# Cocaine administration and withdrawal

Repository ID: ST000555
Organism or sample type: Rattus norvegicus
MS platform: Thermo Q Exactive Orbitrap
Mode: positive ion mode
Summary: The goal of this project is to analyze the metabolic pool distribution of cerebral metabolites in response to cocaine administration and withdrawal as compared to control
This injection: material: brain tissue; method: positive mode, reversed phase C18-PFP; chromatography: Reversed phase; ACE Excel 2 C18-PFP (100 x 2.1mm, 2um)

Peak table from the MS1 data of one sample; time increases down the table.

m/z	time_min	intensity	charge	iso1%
343.9	0.69	3.9e4	-	-
345.7	0.69	3.3e4	-	-
368.8	0.69	3.0e4	-	-
331.1	0.69	2.4e4	-	-
465.1	0.70	9.5e4	-	-
159.1	0.70	8.8e4	-	-
376.6	0.70	7.0e4	-	-
432.7	0.70	5.9e4	-	-
247.1	0.70	5.6e4	-	-
336.0	0.70	4.5e4	-	-
223.1	0.70	4.0e4	-	-
233.0	0.70	3.7e4	-	-
179.1	0.70	3.3e4	-	-
345.0	0.70	3.3e4	-	-
304.2	0.71	6.1e4	-	-
627.7	0.71	5.3e4	-	-
262.1	0.71	5.2e4	-	-
489.9	0.71	4.5e4	-	-
283.9	0.71	3.6e4	-	-
774.1	0.71	3.1e4	-	-
177.1	0.71	3.0e4	-	-
422.9	0.71	2.9e4	-	-
636.3	0.71	2.7e4	-	-
626.5	0.71	2.7e4	-	-
620.5	0.71	2.7e4	1	38
305.2	0.71	2.6e4	-	-
213.0	0.71	2.5e4	-	-
131.1	0.71	7.1e4	-	-
880.7	0.71	7.0e4	1	29
522.7	0.71	6.0e4	1	35
529.0	0.71	4.9e4	-	-
612.4	0.71	3.5e4	-	-
402.9	0.71	3.4e4	-	-
953.8	0.71	2.6e4	-	-
511.9	0.71	2.5e4	-	-
195.9	0.72	9.2e4	-	-
699.0	0.72	6.9e4	-	-
328.1	0.72	6.2e4	-	-
796.9	0.72	5.8e4	-	-
446.1	0.72	5.6e4	1	38
666.6	0.72	5.3e4	-	-
403.1	0.72	3.2e4	-	-
266.2	0.72	2.7e4	-	-
787.7	0.72	2.6e4	-	-
701.7	0.73	9.7e4	1	31
643.8	0.73	3.9e4	-	-
302.8	0.73	2.4e4	-	-
503.6	0.73	5.4e4	-	-
454.9	0.73	5.0e4	-	-
157.1	0.73	3.8e4	-	-
954.6	0.73	3.2e4	-	-
176.0	0.74	9.6e4	-	-
287.9	0.74	7.6e4	1	29
207.1	0.74	6.7e4	-	-
799.3	0.74	6.5e4	-	-
213.9	0.74	6.5e4	-	-
337.1	0.74	5.7e4	-	-
416.9	0.74	3.8e4	1	28
701.2	0.74	3.7e4	-	-
295.9	0.74	2.9e4	-	-
472.2	0.74	2.8e4	-	-
270.4	0.75	3.0e4	-	-
374.2	0.75	2.7e4	-	-
700.5	0.75	2.6e4	-	-
538.2	0.75	2.6e4	-	-
301.9	0.75	6.6e4	1	34
944.5	0.75	5.8e4	1	43
342.3	0.75	5.4e4	-	-
619.8	0.75	2.5e4	1	48
455.2	0.75	2.4e4	-	-
161.2	0.76	6.0e4	-	-
238.1	0.76	5.6e4	-	-
846.5	0.76	4.2e4	-	-
344.9	0.76	2.5e4	-	-
676.9	0.77	5.3e4	-	-
266.2	0.77	5.7e4	-	-
235.2	0.77	4.8e4	-	-
137.1	0.77	4.1e4	-	-
694.6	0.77	3.2e4	1	26
555.4	0.77	2.7e4	-	-
219.2	0.77	2.5e4	-	-
220.2	0.77	2.3e4	-	-
606.0	0.78	5.7e4	-	-
369.8	0.78	4.6e4	-	-
217.1	0.78	3.2e4	-	-
155.1	0.78	3.2e4	-	-
141.2	0.78	2.8e4	-	-
372.1	0.78	2.7e4	-	-
596.9	0.78	2.5e4	1	49
708.0	0.78	2.3e4	1	34
276.2	0.79	4.0e4	-	-
346.8	0.79	2.9e4	-	-
775.3	0.79	7.0e4	-	-
856.6	0.79	6.0e4	1	37
428.8	0.80	7.5e4	1	15
428.0	0.80	3.4e4	-	-
486.1	0.81	1.0e5	-	-
203.2	0.81	9.5e4	-	-
504.0	0.81	7.6e4	-	-
758.0	0.81	5.3e4	-	-
678.2	0.81	3.7e4	-	-
678.9	0.82	7.7e4	1	26
990.8	0.82	4.7e4	1	27
311.2	0.82	3.3e4	-	-
564.8	0.82	2.3e4	1	32
577.5	0.83	3.0e4	-	-
810.0	0.83	3.0e4	1	41
306.1	0.84	7.2e4	1	13
189.1	0.84	2.6e4	-	-
212.1	0.85	6.6e4	-	-
123.1	0.85	5.8e4	-	-
196.0	0.86	2.6e4	-	-
100.2	0.86	2.3e4	-	-
295.1	0.86	4.7e4	1	22
391.1	0.86	2.5e4	-	-
130.2	0.87	8.6e4	-	-
135.1	0.87	3.5e4	-	-
251.1	0.87	2.8e4	-	-
80.3	0.87	2.5e4	-	-
129.2	0.88	8.6e4	-	-
351.2	0.88	5.3e4	1	39
248.1	0.89	2.4e4	-	-
648.8	0.89	9.2e4	1	30
267.2	0.89	5.7e4	1	17
739.3	0.89	4.5e4	1	23
720.0	0.89	2.9e4	-	-
694.2	0.89	2.4e4	-	-
337.1	0.90	3.1e4	-	-
249.1	0.91	7.2e4	-	-
514.9	0.91	3.4e4	-	-
194.2	0.92	3.2e4	-	-
224.1	0.92	3.1e4	-	-
391.1	0.92	2.6e4	1	24
141.1	0.93	5.3e4	-	-
154.1	0.93	4.5e4	-	-
256.1	0.93	3.7e4	-	-
239.1	0.93	2.6e4	-	-
348.2	0.94	2.7e4	-	-
456.0	0.94	2.4e4	1	43
207.1	0.94	7.8e4	1	14
231.0	0.94	2.5e4	-	-
209.2	0.95	7.6e4	-	-
247.3	0.95	3.5e4	-	-
304.9	0.95	2.9e4	-	-
178.0	0.96	9.8e4	-	-
177.2	0.96	3.2e4	-	-
232.3	0.96	3.0e4	-	-
216.0	0.96	2.7e4	-	-
909.9	0.96	4.4e4	1	10
318.9	0.97	2.9e4	-	-
303.7	0.97	2.4e4	-	-
388.8	0.97	2.4e4	1	29
263.1	0.97	2.3e4	-	-
194.9	0.98	8.0e4	-	-
425.1	0.98	3.2e4	-	-
293.0	0.98	2.4e4	-	-
157.1	0.99	5.9e4	-	-
265.1	0.99	5.1e4	-	-
242.8	0.99	3.3e4	-	-
219.1	1.00	4.3e4	-	-
180.1	1.00	3.5e4	-	-
946.1	1.01	6.4e4	1	36
117.2	1.01	4.3e4	-	-
148.1	1.01	8.2e4	-	-
926.8	1.01	6.8e4	-	-
838.3	1.01	6.3e4	-	-
882.0	1.01	4.6e4	1	42
837.3	1.01	4.4e4	-	-
217.2	1.02	7.3e4	-	-
104.2	1.02	5.1e4	-	-
245.1	1.03	5.5e4	-	-
162.3	1.03	3.1e4	-	-
845.3	1.04	7.7e4	-	-
855.5	1.04	4.8e4	1	87
641.6	1.04	3.0e4	-	-
227.6	1.04	2.5e4	-	-
164.1	1.05	4.1e4	-	-
837.6	1.05	3.5e4	-	-
168.2	1.06	8.3e4	-	-
182.0	1.06	4.4e4	-	-
921.9	1.06	2.8e4	-	-
338.9	1.07	9.6e4	1	34
203.1	1.07	7.7e4	-	-
324.1	1.07	4.5e4	1	34
204.2	1.07	4.0e4	-	-
229.9	1.07	4.0e4	-	-
192.2	1.07	6.7e4	-	-
332.0	1.07	3.9e4	-	-
921.5	1.07	3.3e4	-	-
997.2	1.07	3.2e4	-	-
996.6	1.08	8.7e4	-	-
673.4	1.08	7.2e4	-	-
928.1	1.08	5.2e4	-	-
503.4	1.08	4.5e4	-	-
927.2	1.08	4.5e4	-	-
521.3	1.08	3.9e4	-	-
935.6	1.08	3.2e4	1	56
344.8	1.08	2.6e4	-	-
851.3	1.08	2.6e4	1	75
843.8	1.08	2.5e4	-	-
